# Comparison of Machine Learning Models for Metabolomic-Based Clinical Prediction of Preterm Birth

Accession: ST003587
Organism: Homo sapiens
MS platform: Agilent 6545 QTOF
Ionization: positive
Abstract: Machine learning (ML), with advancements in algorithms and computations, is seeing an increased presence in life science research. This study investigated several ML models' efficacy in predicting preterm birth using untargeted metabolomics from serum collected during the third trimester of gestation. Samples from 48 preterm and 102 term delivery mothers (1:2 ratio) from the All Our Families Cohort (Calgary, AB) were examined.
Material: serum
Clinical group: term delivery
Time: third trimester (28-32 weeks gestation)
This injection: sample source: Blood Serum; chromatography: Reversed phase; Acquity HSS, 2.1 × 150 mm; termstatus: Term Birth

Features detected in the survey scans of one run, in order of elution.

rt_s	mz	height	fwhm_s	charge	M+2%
518	315.156	1.3e3	5	1	-
518	272.294	6.4e2	5	-	-
518	469.287	1.1e3	12	-	-
518	332.315	6.0e2	4	-	-
519	252.122	2.2e3	4	1	-
519	307.187	6.1e2	25	-	-
519	135.080	1.0e3	3	-	-
519	352.983	9.4e2	4	-	-
519	348.989	3.6e3	4	1	89
519	251.163	2.4e3	4	1	-
519	289.177	2.0e3	3	-	-
519	317.135	1.4e3	4	-	-
519	327.007	1.2e3	5	-	-
519	329.004	1.2e3	5	-	-
519	523.300	6.5e2	2	-	-
520	261.145	1.4e3	4	-	-
520	593.869	7.9e2	11	-	-
520	239.125	2.0e3	3	-	-
520	417.223	1.2e3	4	1	-
520	98.984	8.3e2	6	-	-
520	165.572	6.6e2	5	-	-
520	415.151	5.9e2	10	-	-
520	212.200	9.3e2	4	-	-
520	571.856	9.0e2	12	-	-
521	373.254	2.0e3	6	1	-
521	345.202	2.6e3	5	1	-
521	571.354	1.4e3	12	1	-
521	549.842	8.1e2	12	-	-
522	184.591	3.2e3	4	2	-
522	271.189	2.6e3	4	1	-
522	164.077	2.2e3	3	2	-
522	334.258	1.8e3	4	1	-
522	407.202	1.1e3	6	-	-
522	327.156	1.0e3	5	-	-
522	241.074	7.9e2	4	-	-
522	396.159	7.2e2	4	-	-
522	599.374	5.9e2	3	-	-
522	185.116	5.8e2	5	-	-
522	257.174	3.5e3	4	1	-
522	373.152	1.2e3	3	-	-
522	301.251	9.4e2	4	-	-
522	445.207	6.0e2	4	-	-
523	447.273	1.4e3	14	-	-
523	267.124	6.3e2	4	-	-
523	200.106	2.7e3	4	2	-
523	517.276	2.4e3	3	1	-
523	341.171	1.7e3	6	1	-
523	406.315	9.8e2	3	-	-
523	330.299	1.0e3	5	-	-
524	425.260	1.5e3	14	-	-
524	221.150	4.0e3	7	-	-
524	324.216	6.5e2	4	-	-
525	363.176	4.4e3	4	1	-
525	235.166	1.8e3	6	-	-
525	447.775	6.7e2	14	-	-
525	316.187	2.7e3	6	1	-
525	527.830	7.6e2	10	-	-
525	425.762	7.5e2	12	-	-
525	475.286	5.9e2	8	-	-
525	195.583	1.1e3	4	2	-
525	403.749	7.4e2	13	-	-
526	379.171	1.5e3	5	-	-
526	527.328	1.4e3	11	-	-
526	237.145	8.3e2	8	-	-
526	188.070	6.0e2	3	-	-
527	403.247	1.9e3	15	-	-
527	381.234	1.6e3	12	-	-
527	279.156	1.0e3	9	-	-
527	329.229	4.1e3	5	1	-
527	323.181	6.6e2	7	-	-
527	510.641	5.9e2	10	-	-
528	739.479	1.0e3	13	-	-
528	195.137	5.9e2	4	-	-
528	398.240	4.3e3	4	1	-
528	386.252	7.9e2	4	-	-
528	351.214	6.8e2	8	-	-
528	224.603	6.4e2	4	-	-
528	295.151	6.3e2	5	-	-
528	167.077	6.2e2	3	-	-
529	505.816	6.2e2	12	-	-
529	313.165	5.9e2	3	-	-
529	468.306	9.1e2	4	-	-
529	381.736	7.0e2	13	-	-
529	481.291	5.8e2	10	-	-
530	453.244	1.1e3	4	-	-
530	431.260	7.5e2	6	-	-
530	412.319	2.6e3	5	1	-
530	163.586	2.1e3	4	2	-
530	269.172	1.0e3	3	-	-
530	495.966	6.2e2	6	-	-
530	331.141	8.5e2	4	-	-
531	777.393	1.5e3	3	1	-
531	823.377	7.2e2	2	-	-
531	660.372	5.8e2	3	-	-
531	160.562	2.0e3	3	-	-
531	432.250	1.9e3	3	1	-
531	254.100	1.6e3	3	-	-
531	795.358	1.1e3	3	1	-
531	415.210	1.0e3	4	-	-
531	339.213	2.9e3	3	1	-
531	172.169	2.5e3	4	-	-
532	233.587	1.8e3	4	2	-
532	181.075	1.1e3	4	-	-
532	404.218	8.0e2	4	-	-
532	695.453	2.3e3	11	-	-
533	323.146	1.2e3	13	-	-
533	483.302	9.1e2	11	-	-
533	696.456	7.4e2	11	-	-
533	651.427	3.3e3	11	-	-
534	564.346	7.1e2	14	-	-
534	652.430	8.8e2	12	-	-
535	369.225	1.3e3	5	1	-
535	319.187	8.8e2	12	-	-
535	666.414	6.1e2	13	-	-
535	335.182	2.7e3	5	-	-
535	325.162	2.5e3	4	1	-
535	140.068	1.0e3	7	-	-
535	347.182	7.6e2	6	-	-
535	251.197	7.3e2	7	-	-
535	317.171	6.2e2	5	-	-
535	363.212	5.9e2	5	-	-
536	267.156	9.7e2	7	-	-
536	314.304	5.9e2	4	-	-
536	285.106	2.8e3	2	-	-
536	359.218	2.4e3	4	1	-
536	289.137	1.5e3	3	-	-
536	203.102	1.1e3	3	-	-
536	351.176	7.3e2	5	-	-
536	284.116	6.7e2	4	-	-
536	303.119	5.8e2	5	-	-
536	411.204	3.8e3	3	1	-
536	299.080	2.3e3	5	1	-
536	345.202	2.1e3	6	1	-
536	238.110	1.7e3	4	-	-
536	197.084	1.3e3	4	-	-
536	336.179	1.2e3	4	-	-
536	365.192	1.1e3	4	-	-
536	369.127	8.3e2	3	-	-
536	243.090	7.1e2	4	-	-
536	396.240	6.6e2	3	-	-
536	501.176	6.0e2	3	-	-
536	254.083	5.8e2	4	-	-
537	285.145	2.6e3	3	1	-
537	226.951	1.8e3	2	-	-
537	271.086	1.7e3	5	-	-
537	297.109	1.6e3	3	1	42
537	353.132	1.3e3	3	-	-
537	90.976	1.2e3	3	-	-
537	569.328	1.1e3	3	1	-
537	244.128	1.0e3	5	-	-
537	380.254	6.6e2	7	-	-
537	331.150	3.9e3	4	1	-
537	497.270	2.8e3	4	1	-
537	278.208	1.5e3	6	-	-
537	341.157	7.1e2	5	-	-
537	644.401	7.0e2	11	2	-
537	461.288	6.6e2	8	-	-
537	343.187	6.5e2	6	-	-
537	447.195	1.1e3	3	-	-
537	357.202	1.0e3	4	-	-
538	607.401	4.4e3	11	1	-
538	327.192	1.6e3	6	1	-
538	353.192	1.3e3	5	-	-
538	420.257	7.1e2	3	-	-
538	341.132	6.2e2	2	-	-
538	645.323	3.5e3	3	1	9
538	235.166	2.5e3	6	-	-
538	319.150	1.6e3	3	-	-
538	361.160	6.4e2	3	-	-
538	249.182	6.2e2	8	-	-
538	622.890	6.0e2	12	-	-
538	191.179	1.5e3	8	-	-
539	209.189	3.7e3	4	-	-
539	623.341	2.7e3	4	1	-
539	622.388	8.7e2	14	-	-
539	183.080	1.1e3	3	-	-
539	153.127	6.4e2	4	-	-
540	520.320	1.2e3	13	-	-
540	498.809	9.2e2	13	-	-
540	107.085	5.8e2	4	-	-
540	227.082	2.0e3	4	2	-
540	234.148	2.0e3	4	-	-
540	846.440	1.2e3	3	1	-
540	135.080	1.0e3	3	-	-
540	281.137	9.2e2	4	-	-
540	247.596	8.4e2	4	2	-
540	518.325	6.1e2	4	-	-
540	119.085	2.4e3	4	-	-
540	285.203	1.3e3	4	-	-
540	91.054	6.0e2	4	-	-
541	490.289	2.3e3	4	1	-
541	253.631	1.8e3	5	2	-
541	520.822	8.0e2	12	2	-
541	600.876	6.6e2	12	-	-
542	805.411	3.8e3	3	1	13
542	379.171	1.5e3	4	-	-
542	569.328	1.4e3	3	1	-
542	311.160	6.9e2	6	-	-
542	186.185	4.0e3	4	1	-
542	498.307	1.9e3	12	1	-
